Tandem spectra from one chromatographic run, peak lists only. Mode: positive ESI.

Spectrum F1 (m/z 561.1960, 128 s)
>10%: m/z 86.0964 202.0777 203.0852 335.1807
<10%: m/z 167.0850 206.1385 561.1948

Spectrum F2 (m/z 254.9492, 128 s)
>10%: m/z 202.0777 203.0845 213.9229
<10%: m/z 111.0441 121.9668 123.9642 128.8647 187.9021 195.1016 195.1386 196.0512 231.8916

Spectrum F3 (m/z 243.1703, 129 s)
>10%: m/z 202.0777 203.0852 243.1705
<10%: m/z 99.0917 109.1013 139.0755 144.9822 197.1642

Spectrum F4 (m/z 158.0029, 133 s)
>10%: m/z 97.0075 106.9919 125.0025 158.0028
<10%: m/z 78.9969 148.0186

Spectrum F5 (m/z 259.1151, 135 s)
>10%: m/z 202.0777 203.0842 259.1153
<10%: m/z 97.0649 126.1281 225.8869 235.8708

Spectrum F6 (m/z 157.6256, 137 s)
>10%: m/z 106.9919 125.0025
<10%: m/z 78.9970 85.0761 95.0856 97.0076 148.0185

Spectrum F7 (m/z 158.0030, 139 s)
>10%: m/z 97.0076 106.9919 125.0025 158.0027
<10%: m/z 78.9970 148.0184

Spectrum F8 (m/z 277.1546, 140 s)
>10%: m/z 202.0777 203.0855 277.1551
<10%: m/z 55.9612 93.9205 98.0838 153.9267 231.1490

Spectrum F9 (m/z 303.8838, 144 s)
>10%: m/z 202.0777 203.0835 208.8834 226.8935 280.8678
<10%: m/z 243.8671 249.9098 252.8727

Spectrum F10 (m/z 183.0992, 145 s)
>10%: m/z 82.0012 101.9498 113.9635 114.9676 119.9602 131.9742 132.9745 135.9294 136.1228 137.9710 139.1058 142.9619 159.9692 160.9167 160.9716 160.9872

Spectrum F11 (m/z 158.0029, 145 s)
>10%: m/z 97.0076 106.9920 125.0026
<10%: m/z 78.9970 98.0600 148.0186 158.0029

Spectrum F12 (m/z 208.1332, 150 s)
>10%: m/z 184.9693 202.0777 208.1331
<10%: m/z 148.0757 174.9848 190.0863 203.0856

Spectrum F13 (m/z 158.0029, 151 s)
>10%: m/z 97.0075 106.9919 125.0025 158.0029
<10%: m/z 78.9969 112.1121 148.0185

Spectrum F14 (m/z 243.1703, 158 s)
>10%: m/z 202.0777 203.0843 243.1701
<10%: m/z 55.9193 115.1230 179.1070

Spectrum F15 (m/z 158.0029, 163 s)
>10%: m/z 97.0076 106.9920 125.0025 158.0029
<10%: m/z 78.9970 148.0185

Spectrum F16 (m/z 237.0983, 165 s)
>10%: m/z 137.0459 169.9329 202.0777 203.0825 213.9227 231.9330 237.0978
<10%: m/z 55.9344 111.0441 177.0910 179.1068 185.9280 195.9128 203.9385

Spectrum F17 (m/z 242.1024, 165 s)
>10%: m/z 202.0777 203.0844
<10%: m/z 84.0444 86.0599 130.0499 196.0970 231.9001

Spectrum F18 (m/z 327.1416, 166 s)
>10%: m/z 181.0835 202.0777 327.1414
<10%: m/z 169.0470 203.0845

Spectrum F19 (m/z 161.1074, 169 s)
>10%: m/z 114.9715 119.0858 133.1014 161.1075
<10%: m/z 53.9588 105.0699 116.9701 119.9572 122.0281 137.9893

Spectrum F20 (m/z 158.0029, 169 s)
>10%: m/z 106.9919 125.0025
<10%: m/z 97.0075 148.0185 158.0029

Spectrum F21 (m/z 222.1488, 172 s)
>10%: m/z 202.0777 222.1489
<10%: m/z 136.9364 178.1224 190.0972 203.0853 204.1384

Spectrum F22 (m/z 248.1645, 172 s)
>10%: m/z 174.0915 202.0777 203.0843 230.1537 248.1638
<10%: m/z 84.0653 206.9281 212.1070 212.1439 214.1145 224.9274

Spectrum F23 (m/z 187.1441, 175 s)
>10%: m/z 55.9344 88.0216 91.9555 114.9715 118.9425 119.9505 119.9750 135.9453 136.9534 153.9558 163.9403 181.9509 187.1439
<10%: m/z 46.0651 73.9451 74.9528 90.9477 96.9610 109.0645 113.9638 124.9562 125.9610 128.9511 137.9874 141.9588 142.9664 145.9302 159.9692

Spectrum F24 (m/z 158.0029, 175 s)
>10%: m/z 97.0076 106.9919 125.0025
<10%: m/z 78.9970 148.0185 158.0028

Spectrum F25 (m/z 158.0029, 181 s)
>10%: m/z 97.0076 106.9919 125.0025
<10%: m/z 148.0185 158.0029

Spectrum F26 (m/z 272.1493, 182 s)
>10%: m/z 202.0777 203.0857 226.1437
<10%: m/z 69.9231 163.9251 184.1333 220.8833 220.9053 239.1369 248.8793 248.9002 254.1378 272.1473

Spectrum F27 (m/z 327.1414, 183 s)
>10%: m/z 202.0777 203.0853 327.1413
<10%: m/z 153.1862 159.9563 161.8548 180.0049 232.1235 298.0779

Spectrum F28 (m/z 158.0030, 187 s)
>10%: m/z 97.0075 106.9918 125.0024
<10%: m/z 130.0079 148.0184 158.0028

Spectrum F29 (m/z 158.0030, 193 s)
>10%: m/z 97.0076 106.9920 125.0026 158.0029
<10%: m/z 148.0186

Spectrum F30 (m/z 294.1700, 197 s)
>10%: m/z 202.0777 203.0859 294.1684
<10%: m/z 64.8933 252.9737

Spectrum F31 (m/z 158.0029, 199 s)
>10%: m/z 97.0076 106.9919 125.0025
<10%: m/z 148.0186 158.0028

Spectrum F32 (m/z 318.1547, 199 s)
>10%: m/z 202.0777 203.0848
<10%: m/z 158.0449 180.8043 186.0401 195.7645 204.0507 256.9318 276.8719

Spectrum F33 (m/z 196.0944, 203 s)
>10%: m/z 126.9722 149.9613 172.9774 196.0950
<10%: m/z 110.9771 113.9405 125.0600 144.9828 178.1229 178.9911 190.9879 190.9990

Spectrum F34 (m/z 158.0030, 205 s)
>10%: m/z 106.9919 125.0025 158.0029
<10%: m/z 78.9969 97.0076 148.0186

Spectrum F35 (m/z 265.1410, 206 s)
>10%: m/z 202.0777 203.0852 265.1415
<10%: m/z 101.0596 169.9332 195.0708 247.1082

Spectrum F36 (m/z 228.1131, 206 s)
>10%: m/z 114.9716 163.9402 181.9508 186.9560 198.1277 200.1070 202.0777 203.0838
<10%: m/z 83.9512 86.0611 91.9556 109.1012 110.0599 119.9505 153.9557 204.9669

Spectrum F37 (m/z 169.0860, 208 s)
>10%: m/z 81.0699 109.0648 111.0439 123.0805 127.0756 151.0754 169.0859
<10%: m/z 43.0179 67.0544 69.0334 79.0543 85.0649 86.9558 95.0856 99.0805 104.9662 123.1169 137.0599 141.0911 151.1123

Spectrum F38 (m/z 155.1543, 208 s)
>10%: m/z 113.9636 131.9742 155.1542
<10%: m/z 72.9371 85.0761 90.9476 95.0855 108.9582 109.0647 109.1012

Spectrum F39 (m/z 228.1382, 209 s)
>10%: m/z 114.9715 163.9403 181.9507 186.9560 202.0777 203.0853 228.1384
<10%: m/z 55.9344 91.9555 119.9503 128.0703 130.0865 135.9454 153.9562 198.1275 204.9669

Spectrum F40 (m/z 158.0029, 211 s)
>10%: m/z 97.0076 106.9919 125.0025 158.0028
<10%: m/z 78.9970 148.0185

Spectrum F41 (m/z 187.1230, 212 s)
>10%: m/z 55.9344 88.0216 90.9476 91.9555 114.9715 118.9426 119.9504 119.9751 135.9454 136.9533 153.9559 159.9693 163.9403 181.9509 187.1237
<10%: m/z 46.0651 73.9451 74.9528 96.9609 113.9640 114.0918 128.9510 131.9745 137.9877 141.9585 142.9662 153.0495 163.9651

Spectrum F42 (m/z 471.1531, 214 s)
>10%: m/z 189.1122 202.0777 203.0853
<10%: m/z 125.0961 471.1527

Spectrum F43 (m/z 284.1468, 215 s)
>10%: m/z 202.0777 203.0838 284.1461
<10%: m/z 63.0447 65.9853 274.0594 275.1466

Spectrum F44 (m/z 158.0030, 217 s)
>10%: m/z 97.0076 106.9919 125.0025 158.0028
<10%: m/z 78.9970 148.0185

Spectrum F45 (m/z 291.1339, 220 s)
>10%: m/z 168.1021 169.1054 202.0777 203.0846
<10%: m/z 105.0336 122.0357 137.0184 151.0953

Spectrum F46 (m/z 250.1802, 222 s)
>10%: m/z 202.0777 203.0850 204.1387 250.1803
<10%: m/z 102.9007 106.9493 108.0440 112.9148 195.9169 203.9390 208.9441 221.9238 226.9547 227.0769 245.0877

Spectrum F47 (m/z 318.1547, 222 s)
>10%: m/z 158.0444 202.0777 203.0852 204.0499
<10%: m/z 156.0657 157.0846 186.0401 255.2834 272.1487 300.1589

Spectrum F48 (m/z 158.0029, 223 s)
>10%: m/z 97.0076 106.9919 125.0025 148.0185
<10%: m/z 130.0079 158.0030

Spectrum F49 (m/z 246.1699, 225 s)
>10%: m/z 172.1335 202.0777 203.0839 246.1712
<10%: m/z 104.8834 132.0661 151.1117 154.1227 223.0552 235.8094

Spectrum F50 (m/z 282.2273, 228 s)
>10%: m/z 202.0777 203.0856
<10%: m/z 103.0753 264.1595

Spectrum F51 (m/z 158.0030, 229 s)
>10%: m/z 97.0075 106.9918 125.0024 158.0028
<10%: m/z 130.0078 148.0184

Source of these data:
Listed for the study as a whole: Synechococcus, environmental samples
Mass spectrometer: Orbitrap Exploris 480
Run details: material: algal extract only; method: Pos mode, MS2, Orbitrap Exploris 480, C18
Data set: DOM Interlab Ring Trial LCMS - Lab 26
Keywords: LCMS, DOM, Algal, Interlab
MassIVE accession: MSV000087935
